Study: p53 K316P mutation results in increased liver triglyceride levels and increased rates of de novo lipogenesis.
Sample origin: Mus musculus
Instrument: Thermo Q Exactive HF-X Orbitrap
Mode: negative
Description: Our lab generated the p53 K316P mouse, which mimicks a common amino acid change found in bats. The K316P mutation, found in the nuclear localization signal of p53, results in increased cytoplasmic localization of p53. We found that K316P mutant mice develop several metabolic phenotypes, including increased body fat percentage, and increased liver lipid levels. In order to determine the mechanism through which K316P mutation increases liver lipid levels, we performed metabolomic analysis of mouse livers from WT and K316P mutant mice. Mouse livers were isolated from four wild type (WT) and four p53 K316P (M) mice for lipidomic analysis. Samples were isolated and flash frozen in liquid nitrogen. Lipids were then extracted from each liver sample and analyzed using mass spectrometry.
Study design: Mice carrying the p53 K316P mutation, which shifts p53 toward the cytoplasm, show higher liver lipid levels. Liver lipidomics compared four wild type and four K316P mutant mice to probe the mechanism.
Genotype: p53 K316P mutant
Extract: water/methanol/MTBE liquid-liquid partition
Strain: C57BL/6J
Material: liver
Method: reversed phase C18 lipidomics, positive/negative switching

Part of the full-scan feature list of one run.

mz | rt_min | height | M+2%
281.2486 | 11.14 | 7.9e5 | -
772.1989 | 11.14 | 5.4e5 | -
1738.2193 | 11.14 | 4.7e5 | -
508.3412 | 11.14 | 4.6e5 | -
849.5987 | 11.16 | 1.3e6 | -
833.0666 | 11.16 | 7.8e5 | -
1799.1136 | 11.16 | 5.8e5 | -
580.0496 | 11.16 | 4.1e5 | -
1201.8377 | 11.16 | 3.3e5 | -
701.5112 | 11.16 | 3.0e5 | -
1465.9697 | 11.16 | 2.9e5 | -
812.5815 | 11.20 | 1.0e6 | -
890.6287 | 11.20 | 9.5e5 | -
1711.2570 | 11.20 | 5.7e5 | -
845.6325 | 11.20 | 5.1e5 | -
1660.2376 | 11.20 | 4.6e5 | -
610.5420 | 11.22 | 1.2e6 | -
662.5743 | 11.22 | 9.3e5 | -
564.5366 | 11.22 | 8.2e5 | -
1640.3091 | 11.22 | 7.7e5 | -
616.5683 | 11.22 | 7.2e5 | -
1738.2729 | 11.22 | 5.6e5 | -
793.6007 | 11.22 | 4.9e5 | -
1500.9162 | 11.25 | 8.1e5 | -
1685.2451 | 11.25 | 6.6e5 | -
898.6359 | 11.25 | 6.5e5 | -
1634.2221 | 11.25 | 5.8e5 | -
875.6142 | 11.25 | 5.2e5 | -
714.5095 | 11.25 | 2.7e5 | -
1091.7549 | 11.25 | 2.3e5 | -
1553.2063 | 11.27 | 9.0e5 | 93
636.5583 | 11.27 | 4.2e5 | -
285.0166 | 11.27 | 4.0e5 | -
590.5523 | 11.27 | 3.7e5 | -
259.0173 | 11.27 | 2.5e5 | -
1605.2340 | 11.29 | 7.6e5 | 55
1265.8121 | 11.29 | 7.1e5 | -
1504.1908 | 11.29 | 5.3e5 | -
1532.1638 | 11.29 | 4.8e5 | -
939.4941 | 11.29 | 3.7e5 | -
888.5704 | 11.29 | 3.1e5 | -
1627.1711 | 11.29 | 3.0e5 | -
994.5984 | 11.29 | 2.9e5 | -
1135.7567 | 11.29 | 2.5e5 | -
311.2957 | 11.29 | 2.4e5 | -
892.6449 | 11.31 | 1.1e6 | -
1249.8167 | 11.31 | 1.1e6 | -
1562.1134 | 11.31 | 1.1e6 | 50
1529.2037 | 11.31 | 7.7e5 | 53
852.5300 | 11.31 | 4.6e5 | -
879.5488 | 11.31 | 4.5e5 | -
940.5001 | 11.31 | 4.1e5 | -
303.2332 | 11.31 | 2.9e5 | -
740.5241 | 11.31 | 2.6e5 | -
1516.1310 | 11.31 | 2.2e5 | -
492.9912 | 11.31 | 1.7e5 | -
930.5475 | 11.33 | 6.1e5 | -
1490.1180 | 11.33 | 6.0e5 | -
819.6161 | 11.33 | 5.2e5 | -
802.5165 | 11.33 | 4.8e5 | -
786.5295 | 11.33 | 3.5e5 | -
1526.1964 | 11.33 | 3.2e5 | -
695.5477 | 11.33 | 2.7e5 | -
723.5800 | 11.33 | 2.4e5 | -
948.5170 | 11.33 | 2.2e5 | -
855.5966 | 11.36 | 8.7e5 | -
698.5502 | 11.36 | 4.4e5 | -
909.6437 | 11.36 | 4.4e5 | -
714.5452 | 11.36 | 3.5e5 | -
851.5650 | 11.36 | 2.8e5 | -
678.5598 | 11.36 | 1.8e5 | -
336.9907 | 11.36 | 1.4e5 | -
842.6303 | 11.38 | 1.1e6 | -
952.6274 | 11.38 | 6.3e5 | -
688.5898 | 11.38 | 5.0e5 | -
736.5672 | 11.38 | 4.2e5 | -
755.5801 | 11.38 | 2.9e5 | -
435.0072 | 11.38 | 1.5e5 | -
343.0002 | 11.38 | 1.2e5 | -
855.5482 | 11.40 | 2.7e5 | -
860.5400 | 11.40 | 2.4e5 | -
887.5613 | 11.40 | 2.3e5 | -
741.4694 | 11.40 | 1.8e5 | -
278.9868 | 11.40 | 1.1e5 | -
910.6558 | 11.42 | 1.1e6 | -
870.5650 | 11.42 | 1.1e6 | -
866.6287 | 11.42 | 9.2e5 | -
896.6378 | 11.42 | 5.9e5 | -
906.5464 | 11.42 | 4.4e5 | -
772.6407 | 11.42 | 4.3e5 | -
828.5273 | 11.42 | 3.4e5 | -
851.6361 | 11.42 | 1.9e5 | -
331.0215 | 11.42 | 1.8e5 | -
391.0011 | 11.42 | 1.6e5 | -
845.0739 | 11.42 | 1.5e5 | -
246.9999 | 11.42 | 1.4e5 | -
339.0070 | 11.42 | 1.2e5 | -
420.9906 | 11.42 | 1.2e5 | -
279.0060 | 11.42 | 7.9e4 | -
820.6131 | 11.44 | 1.1e6 | -
626.5493 | 11.44 | 1.0e6 | -
677.5460 | 11.44 | 9.6e5 | -
738.5988 | 11.44 | 5.7e5 | -
808.5863 | 11.44 | 5.5e5 | -
863.5205 | 11.44 | 4.8e5 | -
760.5873 | 11.44 | 3.9e5 | -
1323.3277 | 11.44 | 3.6e5 | -
1574.1514 | 11.44 | 3.1e5 | -
223.0283 | 11.44 | 2.8e5 | -
1201.8397 | 11.44 | 2.5e5 | -
767.5807 | 11.44 | 2.0e5 | -
669.0555 | 11.44 | 1.7e5 | -
806.4999 | 11.44 | 1.6e5 | -
451.0012 | 11.44 | 1.5e5 | -
786.6030 | 11.47 | 1.1e6 | 18
797.6553 | 11.47 | 9.3e5 | -
1577.2426 | 11.47 | 8.6e5 | -
894.6627 | 11.47 | 5.8e5 | -
960.6727 | 11.47 | 4.6e5 | -
1569.2334 | 11.47 | 4.6e5 | 69
979.6361 | 11.47 | 3.4e5 | -
740.5611 | 11.47 | 2.2e5 | -
473.0044 | 11.47 | 1.9e5 | -
915.5544 | 11.47 | 1.9e5 | -
341.0041 | 11.47 | 1.8e5 | -
636.5954 | 11.47 | 1.8e5 | -
423.0077 | 11.47 | 1.4e5 | -
725.5121 | 11.47 | 1.2e5 | -
491.0146 | 11.47 | 1.1e5 | -
745.6241 | 11.49 | 1.1e6 | -
850.5624 | 11.49 | 4.7e5 | -
650.5744 | 11.49 | 3.4e5 | -
873.6423 | 11.49 | 2.9e5 | -
829.5798 | 11.49 | 2.4e5 | -
604.5693 | 11.49 | 1.8e5 | -
1603.2493 | 11.49 | 1.8e5 | -
283.0010 | 11.49 | 1.2e5 | -
467.0135 | 11.49 | 1.1e5 | -
392.9985 | 11.49 | 1.1e5 | -
1550.8934 | 11.51 | 1.2e6 | 36
1173.8027 | 11.51 | 7.3e5 | -
874.6378 | 11.51 | 2.8e5 | -
863.6034 | 11.51 | 2.5e5 | -
1161.7372 | 11.51 | 2.2e5 | -
842.6709 | 11.51 | 2.1e5 | -
314.9876 | 11.51 | 1.8e5 | -
298.9940 | 11.51 | 1.2e5 | -
934.6559 | 11.53 | 1.1e6 | -
808.6252 | 11.53 | 8.6e5 | -
782.6007 | 11.53 | 7.1e5 | -
820.5865 | 11.53 | 4.4e5 | -
953.6242 | 11.53 | 4.3e5 | -
1553.2324 | 11.53 | 4.1e5 | -
849.5836 | 11.53 | 3.6e5 | -
1616.3054 | 11.53 | 3.2e5 | -
1466.9124 | 11.53 | 2.5e5 | -
842.5938 | 11.53 | 1.9e5 | -
1535.8147 | 11.53 | 1.8e5 | -
1621.2290 | 11.53 | 1.7e5 | -
682.6015 | 11.53 | 1.7e5 | -
216.9891 | 11.53 | 1.5e5 | -
490.9961 | 11.53 | 1.2e5 | -
872.6401 | 11.56 | 7.5e5 | -
712.5676 | 11.56 | 7.5e5 | -
1193.7914 | 11.56 | 3.9e5 | -
666.6068 | 11.56 | 3.1e5 | -
624.5581 | 11.56 | 3.0e5 | -
218.7319 | 11.56 | 2.1e5 | -
909.0370 | 11.56 | 1.8e5 | -
1685.2968 | 11.56 | 1.7e5 | -
1135.7569 | 11.56 | 1.5e5 | -
700.5014 | 11.56 | 1.5e5 | -
435.0237 | 11.56 | 1.3e5 | -
324.9910 | 11.56 | 1.3e5 | -
418.9944 | 11.56 | 1.3e5 | -
890.6413 | 11.58 | 7.1e5 | -
872.5811 | 11.58 | 5.1e5 | -
870.6572 | 11.58 | 3.3e5 | -
1331.8197 | 11.58 | 2.6e5 | -
865.5764 | 11.58 | 2.5e5 | -
1551.2216 | 11.58 | 2.2e5 | -
893.0419 | 11.58 | 2.2e5 | -
405.0172 | 11.58 | 1.2e5 | -
872.6854 | 11.60 | 1.1e6 | 18
1187.7529 | 11.60 | 1.1e6 | 28
726.5610 | 11.60 | 6.4e5 | -
727.5671 | 11.60 | 6.1e5 | -
808.5858 | 11.60 | 5.5e5 | -
864.6542 | 11.60 | 5.1e5 | -
890.5907 | 11.60 | 4.6e5 | -
473.2832 | 11.60 | 2.7e5 | -
889.6732 | 11.60 | 2.5e5 | -
793.5594 | 11.60 | 1.4e5 | -
695.4658 | 11.60 | 1.2e5 | -
433.0106 | 11.60 | 1.1e5 | -
373.0106 | 11.60 | 1.1e5 | -
648.0483 | 11.60 | 1.0e5 | -
737.5963 | 11.62 | 1.1e6 | -
840.6595 | 11.62 | 1.1e6 | -
802.5625 | 11.62 | 1.0e6 | -
